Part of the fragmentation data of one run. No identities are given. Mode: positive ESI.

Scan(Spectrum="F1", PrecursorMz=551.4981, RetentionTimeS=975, Mz=[295.190,298.350,323.259,425.124,465.102,494.320,507.252,509.371,533.335,549.403], height=[18,100,35,15,18,14,16,42,20,32])

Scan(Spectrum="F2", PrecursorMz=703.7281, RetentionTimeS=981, Mz=[263.077,285.072,419.123,420.151,421.251,569.355,570.322,571.357,685.436,701.367], height=[9,20,100,21,8,95,49,13,12,9])

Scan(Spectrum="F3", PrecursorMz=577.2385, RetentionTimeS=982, Mz=[237.136,253.146,295.169,296.098,535.357,536.375,558.355,559.276,575.317], height=[5,7,33,4,49,19,5,14,100])

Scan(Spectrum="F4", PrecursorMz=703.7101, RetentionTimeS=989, Mz=[350.116,419.191,429.188,503.235,569.328,570.243,665.406,701.460,701.811,702.058], height=[16,56,17,27,100,42,17,84,20,17])

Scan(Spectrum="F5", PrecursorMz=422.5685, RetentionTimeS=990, Mz=[134.099,148.114,195.044,296.227,322.210,336.273,337.237,338.255,350.226,351.242], height=[34,12,5,6,8,100,39,7,9,7])

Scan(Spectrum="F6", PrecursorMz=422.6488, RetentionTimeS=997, Mz=[134.118,148.094,296.194,322.216,323.270,336.238,337.238,338.265,350.255,351.260], height=[21,12,4,9,3,100,37,7,11,8])

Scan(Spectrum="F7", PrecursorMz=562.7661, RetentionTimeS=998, Mz=[240.239,262.297,264.248,296.289,312.270,313.261,320.210,336.268,337.287,504.107], height=[8,4,7,15,92,20,7,100,20,4])

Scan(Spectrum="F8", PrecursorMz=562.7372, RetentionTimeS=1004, Mz=[238.259,262.233,264.265,296.282,302.265,312.272,313.273,320.357,336.292,337.240], height=[6,5,10,15,4,85,23,7,100,27])

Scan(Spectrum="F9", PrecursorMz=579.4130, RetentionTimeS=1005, Mz=[239.158,297.145,298.167,469.138,516.355,517.288,560.249,561.305,575.353,577.406], height=[8,57,8,10,6,9,15,16,22,100])

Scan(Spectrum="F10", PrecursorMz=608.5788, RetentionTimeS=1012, Mz=[319.209,355.102,463.476,519.494,529.438,547.385,589.243,589.601,606.373,606.612], height=[11,32,24,39,11,100,10,14,92,21])

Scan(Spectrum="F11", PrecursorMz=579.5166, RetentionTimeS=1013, Mz=[239.120,255.120,297.172,298.137,319.230,324.292,443.347,561.351,562.465,577.363], height=[9,13,100,10,6,8,8,8,8,43])

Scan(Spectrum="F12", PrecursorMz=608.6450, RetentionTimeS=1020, Mz=[268.873,355.039,463.317,519.385,525.218,547.472,551.162,562.303,563.178,590.393], height=[12,100,14,8,12,15,9,8,8,8])

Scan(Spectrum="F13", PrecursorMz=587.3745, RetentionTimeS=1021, Mz=[281.283,335.134,336.307,338.247,393.152,474.291,530.330,531.322,543.408,569.369], height=[22,28,19,21,25,46,100,50,17,27])

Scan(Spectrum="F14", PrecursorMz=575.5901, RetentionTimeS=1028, Mz=[323.219,405.210,425.284,447.178,507.483,529.256,531.294,556.390,557.215,559.306], height=[64,32,78,33,52,57,33,39,65,100])

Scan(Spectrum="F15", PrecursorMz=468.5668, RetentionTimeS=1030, Mz=[283.143,284.167,311.050,313.220,339.104,355.070,426.416,435.178,451.297,452.294], height=[100,21,30,28,31,40,22,19,81,23])

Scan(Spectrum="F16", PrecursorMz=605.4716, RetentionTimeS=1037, Mz=[255.236,269.160,279.157,335.194,489.374,517.369,573.202,586.485,587.388,603.356], height=[100,68,80,48,24,45,22,84,61,95])

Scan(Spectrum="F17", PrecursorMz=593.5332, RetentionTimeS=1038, Mz=[367.254,509.180,524.590,534.207,549.375,574.346,575.239,576.223,591.402,591.609], height=[84,27,17,16,15,15,30,27,100,16])

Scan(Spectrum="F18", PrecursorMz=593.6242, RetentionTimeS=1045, Mz=[367.301,509.209,524.726,537.338,547.296,548.774,553.081,574.298,575.257,576.387], height=[70,82,52,42,50,50,42,60,73,100])

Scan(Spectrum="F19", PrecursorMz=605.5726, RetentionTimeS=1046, Mz=[255.207,296.282,437.121,517.441,560.391,586.503,587.417,588.349,588.653,603.286], height=[55,37,28,29,26,84,40,34,35,100])

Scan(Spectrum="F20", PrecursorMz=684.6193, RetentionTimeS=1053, Mz=[268.972,355.025,356.016,358.932,429.027,430.022,431.026,648.594,666.599,667.615], height=[6,22,11,5,100,42,22,6,52,31])

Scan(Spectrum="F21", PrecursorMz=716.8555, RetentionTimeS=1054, Mz=[394.315,395.320,672.588,673.620,688.572,689.521,690.546], height=[14,3,20,10,100,59,4])

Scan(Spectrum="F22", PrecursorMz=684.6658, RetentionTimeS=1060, Mz=[268.998,282.250,355.057,429.015,430.000,430.982,640.263,648.643,666.585,667.595], height=[3,4,9,57,23,8,4,9,100,55])

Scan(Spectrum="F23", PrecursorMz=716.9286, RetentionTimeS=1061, Mz=[394.303,395.273,672.563,673.579,688.588,689.536,690.576], height=[15,4,18,8,100,51,5])

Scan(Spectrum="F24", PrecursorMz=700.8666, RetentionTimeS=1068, Mz=[654.295,664.602,665.615,682.611,683.581,684.538], height=[4,14,7,100,49,4])

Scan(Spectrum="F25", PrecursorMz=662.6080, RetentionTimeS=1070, Mz=[336.155,449.213,495.262,496.223,549.260,550.266,551.263,552.268,607.317,608.280], height=[31,6,22,5,39,15,81,25,100,21])

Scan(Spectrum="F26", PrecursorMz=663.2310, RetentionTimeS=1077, Mz=[336.147,449.228,495.248,496.199,549.258,550.196,551.299,552.234,607.291,608.271], height=[11,6,17,7,15,8,55,23,100,32])

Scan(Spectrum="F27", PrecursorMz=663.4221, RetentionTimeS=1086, Mz=[495.244,543.374,549.231,550.248,551.269,552.265,607.299,608.280,647.302,648.338], height=[16,7,10,8,52,25,100,33,14,6])

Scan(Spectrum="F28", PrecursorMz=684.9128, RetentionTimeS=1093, Mz=[428.993,431.012,605.336,640.305,648.586,666.567,667.560,667.729,668.124,668.565], height=[12,5,4,7,14,100,46,12,4,14])

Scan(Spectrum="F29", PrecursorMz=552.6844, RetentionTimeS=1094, Mz=[361.869,362.905,455.223,472.917,490.584,491.744,492.125,492.403,523.381,523.792], height=[100,14,16,12,11,13,11,12,19,12])

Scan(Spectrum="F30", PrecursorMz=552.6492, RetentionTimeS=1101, Mz=[359.932,361.866,362.881,473.472,491.749,492.438,522.962,523.431,523.713,552.650], height=[11,100,12,10,12,15,10,11,9,23])

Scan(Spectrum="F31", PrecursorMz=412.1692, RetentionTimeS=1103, Mz=[162.034,190.031,276.928,277.969,319.956,347.915,348.933,365.905,379.924,380.911], height=[4,4,25,8,10,44,13,7,100,22])

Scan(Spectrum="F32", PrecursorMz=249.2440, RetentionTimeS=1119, Mz=[189.004,190.026,216.988,231.055], height=[100,12,18,8])

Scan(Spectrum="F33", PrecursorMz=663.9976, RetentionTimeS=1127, Mz=[495.210,551.263,552.270,607.299,608.284,609.302,631.073,631.963,647.310,662.240], height=[15,70,25,100,40,11,9,8,9,13])

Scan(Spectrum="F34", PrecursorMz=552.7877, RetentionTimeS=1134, Mz=[361.878,362.878,455.241,476.095,491.978,492.771,494.657,495.071,522.950,523.765], height=[100,11,10,17,13,14,10,17,15,11])

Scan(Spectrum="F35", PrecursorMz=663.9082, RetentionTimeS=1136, Mz=[495.260,496.249,551.238,552.259,607.291,608.303,631.119,632.019,647.320,662.270], height=[18,10,56,30,100,49,15,11,18,13])

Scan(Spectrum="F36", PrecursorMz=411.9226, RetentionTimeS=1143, Mz=[276.934,283.168,284.179,347.916,348.922,365.863,366.208,368.993,379.967,392.381], height=[12,12,10,13,11,21,11,14,100,12])

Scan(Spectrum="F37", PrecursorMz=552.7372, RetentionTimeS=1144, Mz=[475.775,476.242,492.398,496.022,513.772,514.616,524.585,525.365,526.429,537.273], height=[46,100,77,48,61,53,45,41,42,63])

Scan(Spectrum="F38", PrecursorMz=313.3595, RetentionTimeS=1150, Mz=[109.148,165.095,214.773,239.177,257.100,267.897,268.275,294.147,295.095,296.280], height=[23,55,16,47,100,32,66,47,88,92])

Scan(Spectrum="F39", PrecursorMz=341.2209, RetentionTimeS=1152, Mz=[109.130,123.142,159.209,189.177,231.897,239.272,285.281,286.272,294.928,322.272], height=[100,69,42,31,41,31,38,32,35,37])

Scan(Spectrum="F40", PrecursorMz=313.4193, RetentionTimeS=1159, Mz=[125.145,165.200,185.134,213.022,239.209,245.147,257.187,293.115,295.272,296.361], height=[24,23,26,63,25,26,100,29,33,34])

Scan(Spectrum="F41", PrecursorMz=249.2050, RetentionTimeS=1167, Mz=[189.030,190.019,203.129,217.021,231.096], height=[100,8,3,14,11])

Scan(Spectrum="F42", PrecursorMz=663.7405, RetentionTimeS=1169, Mz=[495.248,496.269,551.264,552.279,553.129,607.323,608.285,609.190,645.616], height=[9,9,74,30,5,100,34,5,4])

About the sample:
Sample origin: Fungi
Acquired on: amaZon X
Preparation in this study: Crude extracts of fungal strains in pure culture analysed by UPLC-ESI-MS/MS on an amaZon X ion trap.
Method: UPLC-ESI-MS/MS, amaZon X
Material: crude extract of pure fungal culture
Setting: root endosphere isolate
Study: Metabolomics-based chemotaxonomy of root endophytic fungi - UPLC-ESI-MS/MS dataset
